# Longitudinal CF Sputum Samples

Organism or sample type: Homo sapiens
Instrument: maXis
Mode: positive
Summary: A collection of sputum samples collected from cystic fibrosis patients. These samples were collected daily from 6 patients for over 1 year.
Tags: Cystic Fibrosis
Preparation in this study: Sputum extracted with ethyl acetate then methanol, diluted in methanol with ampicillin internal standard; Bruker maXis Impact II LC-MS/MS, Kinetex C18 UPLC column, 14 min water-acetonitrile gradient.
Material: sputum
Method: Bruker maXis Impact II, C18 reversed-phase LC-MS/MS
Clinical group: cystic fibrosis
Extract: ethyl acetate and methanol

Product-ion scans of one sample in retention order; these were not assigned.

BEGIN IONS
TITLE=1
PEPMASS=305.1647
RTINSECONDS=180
84.0853 26
86.1019 17
110.0684 5
120.0837 10
128.1099 7
129.1042 100
130.1068 6
139.0892 10
166.0888 5
173.1289 43
174.1324 6
183.1099 6
184.1080 11
209.0916 24
210.1023 5
226.1188 28
227.1045 4
237.1335 6
244.1260 7
262.1409 4
275.1134 4
294.1808 10
END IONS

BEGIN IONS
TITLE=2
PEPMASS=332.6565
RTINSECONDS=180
84.0865 9
110.0746 38
120.0825 20
129.1052 16
135.0680 8
136.0766 55
146.0614 14
156.0770 100
174.0942 10
188.0715 8
192.1006 17
193.1026 7
201.1238 8
207.1217 8
217.1336 7
235.1185 32
236.1235 14
237.1238 22
238.1245 7
239.1253 7
253.1296 38
254.1275 8
END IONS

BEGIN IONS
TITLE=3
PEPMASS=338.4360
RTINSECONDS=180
110.0735 100
120.0838 37
129.1051 40
136.0879 16
141.0686 14
143.1217 25
148.0846 17
156.0790 52
157.1321 12
158.0904 13
171.1151 41
172.1169 15
186.0844 30
192.0737 18
195.1119 14
200.1382 21
209.1013 35
212.1033 11
228.1337 43
254.1433 11
266.1596 30
319.1380 12
END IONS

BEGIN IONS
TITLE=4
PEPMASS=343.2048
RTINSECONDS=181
84.0865 14
91.0582 15
110.0742 27
116.0734 11
120.0821 100
121.0869 18
129.1035 43
131.0546 16
136.0850 12
141.1009 9
159.0913 23
181.0866 18
186.1253 26
187.1061 15
192.0766 17
195.0886 11
195.1117 12
201.1200 18
209.1026 19
229.1556 11
285.1858 9
323.1791 13
END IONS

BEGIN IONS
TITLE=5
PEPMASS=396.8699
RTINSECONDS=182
84.0833 8
86.1012 5
103.0579 10
110.0741 26
120.0832 100
121.0859 10
129.1043 11
130.0874 9
136.0786 8
147.1141 11
156.0774 5
195.0883 13
197.1033 6
201.1242 23
209.1050 7
217.0976 4
225.1002 10
233.1250 4
282.1147 5
353.1524 6
363.6978 4
369.1481 3
END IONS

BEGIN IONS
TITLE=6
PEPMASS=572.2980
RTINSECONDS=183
115.0902 22
129.1066 42
183.1489 26
203.1029 33
226.1168 21
229.1559 100
230.1122 35
231.0987 65
291.1467 77
292.1521 28
313.1866 22
330.1309 30
416.1957 33
442.2331 40
455.7220 20
456.2101 21
464.7271 27
465.2212 37
490.2930 20
507.2645 53
521.2617 27
543.2813 26
END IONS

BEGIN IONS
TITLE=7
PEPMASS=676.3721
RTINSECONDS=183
132.1072 8
156.0785 13
214.1170 10
263.1397 11
272.1570 10
353.2169 18
405.2317 8
414.2340 7
440.2451 8
451.2475 6
458.2634 9
492.2674 8
500.2655 8
507.2599 7
543.2201 8
557.2611 18
609.3150 8
640.3646 13
673.3064 8
673.3544 7
674.3320 30
676.3757 100
END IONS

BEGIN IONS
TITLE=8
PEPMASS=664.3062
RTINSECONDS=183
110.0747 8
120.0847 7
129.1066 6
136.0774 7
156.0780 39
157.0840 9
166.0612 7
173.0879 6
215.1366 7
235.1179 49
237.1245 41
245.1250 6
253.1288 100
254.1285 9
263.1412 6
265.1184 28
360.1938 6
400.1985 13
401.1957 7
412.1856 8
544.7618 6
664.3076 34
END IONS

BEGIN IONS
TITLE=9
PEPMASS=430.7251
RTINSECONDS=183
84.0866 16
86.0990 36
104.0555 17
110.0753 34
120.0678 15
120.0849 67
129.1048 21
130.0882 17
171.1151 15
173.1278 25
187.0896 17
201.1238 100
202.1264 16
203.1044 17
215.1399 33
227.1124 15
229.1209 20
229.1539 44
231.1206 19
243.1341 28
254.1497 16
352.1598 36
END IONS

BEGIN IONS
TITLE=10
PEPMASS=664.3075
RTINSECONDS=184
110.0739 18
120.0840 12
129.1070 14
136.0773 12
156.0793 52
166.0649 12
187.1486 11
201.1245 15
215.1380 45
229.1167 15
231.1097 10
235.1160 32
236.1216 10
237.1239 41
253.1285 100
263.1384 17
265.1196 30
360.2010 11
389.1749 10
400.1955 17
661.3246 10
664.3041 39
END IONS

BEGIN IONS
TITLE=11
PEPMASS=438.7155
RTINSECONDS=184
86.1013 28
101.0733 47
102.0573 51
110.0734 43
115.0892 41
118.0889 40
120.0847 38
129.1052 100
136.0791 47
159.0870 30
173.0909 36
186.1235 31
187.1049 31
201.0864 31
213.0846 40
215.1380 39
227.1136 48
249.1210 54
258.1064 28
289.1364 30
306.1565 40
435.1932 57
END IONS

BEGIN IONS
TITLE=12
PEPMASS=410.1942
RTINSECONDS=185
91.0570 10
98.0283 12
110.0753 44
119.0506 16
120.0830 10
123.0488 15
124.0775 10
129.1039 29
136.0776 87
141.1036 40
142.0860 10
156.1053 28
165.0569 23
170.0588 10
182.0849 10
183.1116 25
192.0691 10
197.1280 15
199.1024 12
201.1242 100
202.1245 22
344.2194 10
END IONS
